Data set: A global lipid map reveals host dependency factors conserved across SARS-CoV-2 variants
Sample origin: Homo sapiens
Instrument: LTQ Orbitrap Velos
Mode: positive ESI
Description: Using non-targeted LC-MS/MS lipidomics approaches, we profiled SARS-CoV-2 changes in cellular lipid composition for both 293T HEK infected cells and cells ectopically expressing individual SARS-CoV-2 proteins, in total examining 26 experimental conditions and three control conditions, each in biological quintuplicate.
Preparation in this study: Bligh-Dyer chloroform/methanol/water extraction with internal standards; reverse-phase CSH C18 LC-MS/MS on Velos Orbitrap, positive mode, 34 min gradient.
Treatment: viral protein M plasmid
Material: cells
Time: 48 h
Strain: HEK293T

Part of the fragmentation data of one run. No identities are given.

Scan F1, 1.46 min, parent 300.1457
160.1031 17
198.1719 5
215.0536 7
240.0644 12
272.2776 11
282.1249 100
283.1507 37

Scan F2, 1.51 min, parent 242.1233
157.0806 9
161.1159 8
224.2251 100
225.2504 62

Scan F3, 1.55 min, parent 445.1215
255.2199 4
341.1849 18
363.0301 15
429.1024 100
437.0069 7

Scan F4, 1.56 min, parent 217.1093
105.0734 6
111.1118 17
129.1096 25
155.1326 100
158.0417 19
159.1785 12
173.1718 100
199.1942 35

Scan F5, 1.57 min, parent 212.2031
105.0809 4
136.1073 100
138.1689 33
153.1746 24
176.1924 16
178.2193 29
180.1941 27
183.1891 7
194.1584 32
195.2358 19

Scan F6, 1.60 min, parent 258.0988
115.9934 2
195.8170 2
212.0892 2
229.0672 2
229.9860 2
233.8226 2
250.2234 2
258.0970 100

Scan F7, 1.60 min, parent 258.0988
141.9752 53
143.0990 10
212.1621 16
219.2025 14
223.2607 14
240.1989 100
241.1516 69

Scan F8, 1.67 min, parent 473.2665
211.1398 26
255.2573 35
269.1665 26
278.0656 32
333.1313 33
341.3131 80
388.1909 30
405.0201 65
414.9980 100
461.3537 52

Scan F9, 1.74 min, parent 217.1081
110.9845 3
129.1151 3
130.0330 5
143.0091 16
155.0203 100
157.9630 66
173.1160 98
199.1330 43

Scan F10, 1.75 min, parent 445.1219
341.0337 9
363.0643 25
363.7442 5
367.1217 4
385.2326 5
407.0971 3
429.1774 100
436.8673 4

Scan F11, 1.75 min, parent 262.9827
104.9855 45
121.1068 17
163.0915 13
179.2156 25
181.0084 6
203.1068 5
206.2590 13
214.2721 18
230.0658 21
245.2128 100

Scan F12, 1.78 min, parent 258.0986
92.8750 1
99.9975 2
121.0952 2
163.8558 2
175.2052 2
199.0963 2
243.0298 2
245.1468 2
258.0969 100

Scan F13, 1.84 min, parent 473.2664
250.9930 18
315.0158 14
325.2502 16
382.2291 18
387.9921 74
412.9132 34
415.0877 100
437.4649 26
452.5207 16
455.3486 19

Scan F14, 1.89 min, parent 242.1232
80.9393 4
86.0348 3
125.9611 8
133.1460 6
185.9397 12
201.0791 4
207.2607 28
224.2867 65
225.1762 100

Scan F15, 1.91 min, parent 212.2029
136.1684 65
149.1022 19
153.1920 100
171.1964 15
176.1044 7
179.2190 76

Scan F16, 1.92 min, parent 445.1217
169.0786 4
340.9103 14
363.0555 18
376.3871 5
385.1591 5
427.1210 5
428.4594 6
429.0892 100
437.3158 3

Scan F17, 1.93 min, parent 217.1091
111.0740 27
129.0351 10
155.0818 79
158.0995 19
173.0137 100
199.1976 37
200.1923 4

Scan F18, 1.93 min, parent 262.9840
105.0427 100
125.0944 25
176.0919 32
185.1441 16
191.1497 51
199.1727 9
203.1102 39
204.2022 39
205.1172 29
222.0123 24

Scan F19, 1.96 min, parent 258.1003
91.9178 1
97.9926 2
110.8602 2
117.1165 2
138.0833 2
155.1478 2
199.8875 2
207.8168 2
236.0689 2
258.0982 100

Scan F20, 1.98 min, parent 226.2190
98.0186 5
100.0288 4
155.1429 10
166.1956 11
184.2285 33
208.1392 16
209.2359 100

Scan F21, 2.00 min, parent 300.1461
93.1281 20
123.1360 22
203.0304 24
227.1717 35
228.1264 30
230.2151 20
242.1712 25
255.3085 38
282.2138 99
283.2554 100

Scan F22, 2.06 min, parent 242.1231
86.0116 7
122.1301 7
123.1604 6
142.0891 4
156.9150 17
207.1242 100
223.0729 6

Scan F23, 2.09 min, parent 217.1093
83.0703 5
109.0201 4
111.1445 13
125.0026 4
171.1043 11
173.1371 51
197.9485 8
199.1374 100

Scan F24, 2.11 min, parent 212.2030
72.0838 55
127.0650 9
136.0873 12
150.1561 11
152.1122 100
153.1245 16
164.0198 10
179.2082 35
183.1004 30
194.1981 44

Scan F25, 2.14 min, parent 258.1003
102.9645 2
142.1593 2
164.8754 2
200.9819 2
258.0968 100

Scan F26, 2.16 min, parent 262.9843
105.0837 100
217.2552 74
221.9825 29
235.0658 81
244.3038 95

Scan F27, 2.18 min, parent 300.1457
114.0855 22
185.1083 20
200.1405 18
240.2992 37
243.2404 16
257.2167 19
258.7665 13
264.3246 27
273.2871 12
283.3190 100

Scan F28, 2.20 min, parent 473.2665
357.2987 87
387.4057 49
393.2654 39
397.2161 31
401.0833 45
408.9069 34
413.3504 27
415.2191 29
455.4874 100
463.7766 82

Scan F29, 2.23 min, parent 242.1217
100.0997 4
113.9670 5
179.1564 8
184.1734 4
197.1034 13
224.1940 100
225.2607 75

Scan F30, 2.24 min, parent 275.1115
113.0003 3
118.0634 1
119.9389 1
123.9711 1
214.1449 11
253.9339 1
275.1110 100

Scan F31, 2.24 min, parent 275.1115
113.0050 14
191.1394 6
214.1183 100
214.9027 7
227.0911 5
230.1117 4
233.1885 14
247.1001 8
257.2365 54
260.1123 15

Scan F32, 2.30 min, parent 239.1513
133.0864 100
151.0966 10
177.1131 11
195.1235 6
239.1492 23

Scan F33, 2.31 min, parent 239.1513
89.0497 40
133.0387 100
151.0916 16
177.0795 32
195.1530 8
221.0903 13

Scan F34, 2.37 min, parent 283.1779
133.0864 100
177.1126 22
195.1247 5
239.1509 4
241.0977 9
283.1753 18

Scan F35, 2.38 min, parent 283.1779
89.0527 70
133.0759 100
177.1005 89
195.2213 20
221.1876 13
239.1453 19
247.2357 4
265.1904 24

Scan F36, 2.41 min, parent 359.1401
231.2193 1
298.2393 3
359.1400 100

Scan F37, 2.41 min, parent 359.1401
256.2719 14
297.3518 13
298.3407 93
299.2058 7
301.2706 18
324.2186 22
327.1979 8
341.2669 100
342.2075 69
350.3475 13

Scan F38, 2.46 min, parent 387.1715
246.1917 35
255.1374 12
281.2289 10
284.2105 12
325.9749 15
329.3517 18
334.2150 100
343.2083 14
369.3147 67
370.3505 24

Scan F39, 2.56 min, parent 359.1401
298.2383 4
359.1401 100

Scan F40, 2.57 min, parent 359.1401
202.1658 7
286.0216 9
297.2821 38
298.1947 100
301.1959 20
301.8390 7
314.2641 5
341.2833 47
342.1912 49
350.3479 9

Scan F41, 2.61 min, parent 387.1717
246.2195 30
281.1807 20
321.9329 16
329.3262 45
334.2086 100
352.4148 28
368.3838 40
369.2329 78
370.3765 65
378.9755 21

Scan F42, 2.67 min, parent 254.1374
149.1487 4
152.0840 8
165.1974 10
173.0880 6
184.2176 19
186.9915 19
210.2508 7
236.1129 100
237.1711 8

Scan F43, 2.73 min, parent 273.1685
59.0877 19
170.0639 17
189.0898 21
191.1987 17
207.1659 20
227.2737 30
228.2908 59
243.2588 36
255.2871 100
256.1868 22

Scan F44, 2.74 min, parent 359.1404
99.9328 1
99.9980 1
225.0174 1
259.1073 1
298.2378 4
359.1402 100

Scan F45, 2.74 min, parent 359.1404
244.1028 5
256.1194 11
271.2530 10
277.0883 12
283.2756 6
291.1378 10
297.3177 30
298.3259 100
341.3554 40
342.3618 13

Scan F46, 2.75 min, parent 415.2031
119.0511 48
251.1279 49
278.9305 75
292.8874 65
316.3672 52
332.8839 100
357.2675 69
371.1265 56
397.3710 90
398.2741 46

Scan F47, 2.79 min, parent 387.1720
255.2856 83
319.0924 57
326.3558 81
329.2155 72
334.2619 42
341.1726 51
343.2825 56
354.0805 45
369.3173 100
370.2968 45

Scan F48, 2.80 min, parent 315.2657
254.2124 100
315.2647 41

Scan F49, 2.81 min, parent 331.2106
185.0606 100
187.1806 10
199.1868 37
203.1002 12
232.1012 15
253.0532 12
256.1189 7
270.2271 15
295.0755 7
313.2054 52

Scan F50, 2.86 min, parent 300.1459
198.2248 24
199.1570 10
218.2391 13
255.3103 11
256.2033 14
265.2263 8
268.2972 21
281.2233 13
282.1840 36
283.2579 100

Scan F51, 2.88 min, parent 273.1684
146.1372 27
149.0858 6
163.1880 6
173.0661 10
205.2280 17
215.1376 14
227.0145 9
246.2684 10
255.1227 100

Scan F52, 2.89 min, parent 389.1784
287.1473 20
328.3652 29
329.3791 16
331.2643 51
352.3120 9
354.2288 8
358.2861 11
368.9738 15
371.2997 100
372.3512 22

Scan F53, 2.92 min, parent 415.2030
119.0093 100
277.3072 16
314.1776 27
333.0688 30
355.2872 37
357.2237 47
358.0979 16
383.3276 24
397.2660 74
398.3399 27

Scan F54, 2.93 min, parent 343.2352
116.0786 4
199.1635 14
201.1576 100
282.2614 18

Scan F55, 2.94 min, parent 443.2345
238.1529 40
253.1656 15
289.3121 17
303.0564 15
384.3221 15
385.3907 44
407.3128 21
424.4745 25
425.2754 100
426.4006 76

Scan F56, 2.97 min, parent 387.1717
105.0878 28
270.1854 13
284.2752 81
304.9529 21
318.9602 21
327.3991 17
329.2503 84
341.3607 20
369.1964 36
370.2268 100

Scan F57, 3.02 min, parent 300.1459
92.1253 1
189.2435 1
203.1390 1
254.2125 5
255.2154 1
282.2417 1
296.9649 1
300.1457 100

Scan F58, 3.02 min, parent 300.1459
132.8267 11
200.0070 14
236.8349 10
240.1953 34
242.1966 12
254.1726 100
255.2783 22
268.0249 10
273.3126 13
283.3244 92

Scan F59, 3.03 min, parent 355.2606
140.1073 1
142.9388 2
155.8078 1
176.8562 1
178.9787 1
273.1844 1
282.1397 1
285.0110 1
323.9546 1
355.2601 100

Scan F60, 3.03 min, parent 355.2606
140.0892 100
143.0658 54
199.0405 39
245.2523 67
249.2801 41
252.2313 43
255.2751 86
263.1616 95
281.2999 35
338.2978 90

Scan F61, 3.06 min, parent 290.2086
199.9426 52
215.0147 57
228.0262 56
290.2129 100

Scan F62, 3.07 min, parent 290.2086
128.0957 25
157.0911 51
161.1132 27
189.0056 58
230.1768 54
247.0506 56
249.2853 52
250.0197 25
254.1476 90
273.2939 100

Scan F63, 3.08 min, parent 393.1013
94.8606 1
128.9540 1
131.0194 1
186.0372 1
197.1986 1
263.8512 1
290.0905 1
293.9239 1
360.0523 1
393.1013 100

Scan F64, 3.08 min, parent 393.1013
149.0840 34
155.0634 40
239.3012 33
287.3021 31
311.2425 40
332.3634 52
334.4050 26
341.3082 37
349.3297 34
374.3323 100

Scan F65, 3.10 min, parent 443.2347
221.1905 8
358.2939 5
361.0685 8
384.2099 13
385.3609 100
402.3084 6
424.3620 24
425.4012 35
426.4158 16
434.8033 5

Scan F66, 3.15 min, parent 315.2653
254.2123 100
315.2646 19

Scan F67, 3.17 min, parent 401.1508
230.1162 21
234.1532 100
300.0591 31
301.3008 37
303.2269 42
319.0909 36
340.3671 24
343.2028 99
369.3306 25
383.2757 73

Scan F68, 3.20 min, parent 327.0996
133.1334 10
183.2215 7
220.1717 7
245.1341 49
251.0468 100
281.2068 10
296.3646 6
308.3320 7
309.2027 27
310.3243 18

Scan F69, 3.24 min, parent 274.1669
69.0991 11
116.1229 21
145.1794 6
163.0941 19
172.1877 100
198.2342 21
212.2672 26
213.2542 17
256.2591 40
257.3005 16

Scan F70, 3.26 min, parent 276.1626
159.0871 14
163.1965 22
172.1637 42
174.0610 47
220.1848 100
235.0981 26
241.2706 67
248.1699 43
258.1998 44
259.0530 55

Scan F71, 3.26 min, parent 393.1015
236.1654 1
239.8010 1
257.1144 1
301.1179 1
311.1273 5
332.7689 1
393.1019 100

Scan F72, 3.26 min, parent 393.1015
149.0637 13
155.0099 14
231.2715 15
261.2059 15
311.0623 85
331.1392 14
347.1838 13
360.4366 14
375.3147 100
384.3628 36

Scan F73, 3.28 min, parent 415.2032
119.1213 96
209.1251 35
235.0786 29
281.1801 24
315.0301 6
353.4257 9
356.1563 54
357.3403 18
369.4281 17
397.2585 100

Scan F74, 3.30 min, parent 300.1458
105.8835 1
134.0208 1
146.0225 1
149.0604 3
152.0177 1
170.8421 1
247.2874 1
254.2130 3
268.2614 1
300.1457 100

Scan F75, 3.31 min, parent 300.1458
183.1873 15
237.2697 16
243.1789 20
244.1198 15
247.7660 11
253.0084 12
254.2551 55
269.3286 11
281.3322 39
283.2474 100

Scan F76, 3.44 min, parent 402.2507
235.1129 73
302.3464 27
344.3977 42
356.0698 16
357.1363 29
359.0240 21
365.2389 16
384.2996 100
385.2529 34
402.2496 55

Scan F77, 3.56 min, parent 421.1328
333.2239 23
339.1531 44
361.3088 52
363.1193 31
376.3422 82
377.3428 23
385.2905 33
402.3682 44
403.4470 100
404.3872 28

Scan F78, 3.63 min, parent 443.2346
203.0684 34
221.1180 24
315.1271 67
358.3748 32
383.4724 44
385.3192 100
402.1366 27
407.2846 56
424.3708 90
426.2624 40

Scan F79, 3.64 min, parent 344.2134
104.9923 2
252.2331 1
262.9828 1
282.2416 2
283.2471 15
296.8783 1
329.1896 1
344.2133 100

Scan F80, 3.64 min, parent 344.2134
243.1629 10
244.0764 13
282.2582 100
283.2354 74
286.0480 3
327.2762 11

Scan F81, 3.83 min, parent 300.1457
99.1373 13
199.2561 26
200.2338 9
212.2554 9
223.1665 11
225.2656 8
241.2438 11
254.2975 26
281.3122 58
283.2225 100

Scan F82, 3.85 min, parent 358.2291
109.8946 1
176.0134 1
191.1078 2
252.7391 1
343.2097 1
349.8728 1
358.2290 100

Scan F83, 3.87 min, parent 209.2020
97.1144 24
121.0483 17
125.0396 7
127.1572 16
146.8878 12
149.1537 27
167.1622 4
176.9964 9
191.1149 100
192.0590 20

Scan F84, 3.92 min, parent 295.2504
135.1306 4
170.1491 100
196.1871 43
207.1080 3
250.2554 6
277.1919 42

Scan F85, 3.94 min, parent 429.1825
318.9476 20
330.3460 61
331.3719 95
341.0584 100
347.1530 16
358.9172 12
371.3334 57
410.3787 16
411.4227 63
412.3502 21

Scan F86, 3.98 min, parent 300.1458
95.9015 1
175.0235 1
196.7959 1
223.0924 1
225.0198 1
234.2543 1
241.1208 1
275.0254 1
300.1454 100

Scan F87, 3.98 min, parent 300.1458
95.1326 10
181.1653 12
217.1595 11
238.2649 56
239.1637 39
240.0634 15
242.1948 12
254.0860 70
282.2446 100
283.2731 29

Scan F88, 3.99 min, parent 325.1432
139.9986 2
142.9390 70
149.0939 2
170.1542 2
183.2035 2
187.0870 2
259.0587 3
266.0308 2
289.8495 2
325.1428 100

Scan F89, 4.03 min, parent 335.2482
238.2173 89
274.1942 100
299.2703 6
335.2471 24

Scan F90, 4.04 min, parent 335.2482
238.2191 11
274.2103 100
299.3679 18

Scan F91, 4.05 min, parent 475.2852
135.1051 14
355.3422 8
381.2220 7
394.2383 6
417.3474 100
419.2982 6
430.4358 11
443.4259 13
457.1749 25
458.2032 19

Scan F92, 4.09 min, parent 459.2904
239.0850 15
295.1599 72
399.0172 5
399.8602 8
401.1790 100
442.3280 34

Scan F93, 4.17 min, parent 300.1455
114.8432 1
133.0651 2
140.9945 1
151.0769 1
177.0692 1
209.9351 1
238.2179 2
239.2220 2
294.9610 1
300.1457 100

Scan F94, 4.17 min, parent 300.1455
74.1010 6
99.1276 4
238.1883 100
254.3098 7
268.1443 6
281.3046 17
283.2342 12

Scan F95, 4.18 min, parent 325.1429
142.9392 98
325.1434 100

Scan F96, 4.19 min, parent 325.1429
143.0009 100
183.1871 16
191.1170 16
251.3138 15
264.2802 39
265.2293 24
278.3116 15
281.7076 48
289.2502 19
307.3321 92

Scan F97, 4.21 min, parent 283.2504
116.1407 54
133.1696 15
135.0887 6
163.1705 10
213.1671 8
222.1973 6
229.1968 11
247.2516 49
260.1982 7
265.2105 100

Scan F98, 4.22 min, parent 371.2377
111.0187 26
129.1434 100
147.0928 30
241.1411 47
259.2360 89
282.9799 32
310.3557 50
353.3283 52
355.1990 46
362.0928 46

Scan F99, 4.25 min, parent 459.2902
295.1577 84
399.4879 8
401.1143 100
441.1500 3
442.4067 22

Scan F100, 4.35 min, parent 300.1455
119.0039 1
178.8867 1
238.2172 2
239.2207 3
300.1457 100

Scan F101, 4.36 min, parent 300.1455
218.1398 7
225.2276 22
238.1832 100
239.2701 48
247.2031 7
253.2071 8
254.2803 22
281.2945 10
282.2403 29
283.2455 29

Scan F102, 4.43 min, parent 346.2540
102.0904 7
135.1168 10
254.3195 57
264.2964 12
284.2855 60
285.3519 78
298.3515 9
305.2780 37
328.4006 100
329.2932 30

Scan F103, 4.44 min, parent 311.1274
142.9391 28
149.0602 100
311.1272 54

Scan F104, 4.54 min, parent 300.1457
91.9350 1
118.1474 1
138.8175 1
154.8109 1
238.2174 3
239.2202 4
239.2482 11
300.1453 100

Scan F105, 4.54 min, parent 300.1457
238.2261 65
239.2312 100
239.8398 4
283.2429 9

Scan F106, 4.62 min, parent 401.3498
213.2529 7
218.9284 32
298.2471 8
308.1950 8
318.9869 10
343.2354 100
356.3436 15
365.0727 8
383.2502 60
384.3656 14

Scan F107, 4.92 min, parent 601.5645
240.2241 10
301.2028 100
447.8826 4
463.3526 6
515.9355 3
543.2219 4
583.5130 8
584.4523 18
587.1647 3
590.4120 5

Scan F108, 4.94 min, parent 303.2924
105.0336 12
225.0915 4
240.2326 15
241.2370 29
242.2397 100
303.2904 47

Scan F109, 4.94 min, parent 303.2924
240.2720 19
241.2754 100
242.2793 40

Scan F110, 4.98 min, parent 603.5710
265.1905 45
301.3418 84
302.3581 100
303.3347 45
519.1797 12
521.3331 43
524.9216 45
543.2254 17
559.4368 14
585.4894 38

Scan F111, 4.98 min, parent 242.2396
96.1305 28
110.1018 19
115.0402 37
156.1870 9
183.1875 87
207.2341 19
213.2483 100
224.1880 45
225.1877 26

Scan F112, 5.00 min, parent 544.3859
191.1773 15
227.2625 24
301.9124 26
333.9652 21
340.3228 22
459.1742 27
470.4330 28
492.0681 16
526.3619 100
527.4639 85

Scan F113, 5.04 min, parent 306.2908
180.1146 34
207.0878 29
222.2411 25
242.2962 41
244.2566 100
250.0788 56
253.1975 24
278.1781 62
288.1590 29
289.3411 37

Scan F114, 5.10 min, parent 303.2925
240.2191 20
241.2104 100
242.2292 45

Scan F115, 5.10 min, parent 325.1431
135.1286 4
142.9859 42
251.2993 3
262.2437 23
263.2345 100
264.3206 34
307.3600 17

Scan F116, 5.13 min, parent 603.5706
265.2714 48
299.7754 36
303.3032 70
323.2849 41
420.8896 57
465.3857 100
524.6818 47
572.9517 48
585.4290 92
586.6520 54

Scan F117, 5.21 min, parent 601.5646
301.3564 100
311.3075 8
345.9387 6
405.3091 9
459.2242 7
519.1758 13
543.1489 7
559.0930 6
583.4114 9
584.4299 77

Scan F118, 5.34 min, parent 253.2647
129.0121 8
137.1029 11
138.9744 11
155.1083 15
193.1532 22
196.9456 9
211.2628 19
217.2693 11
225.1709 8
235.2602 100
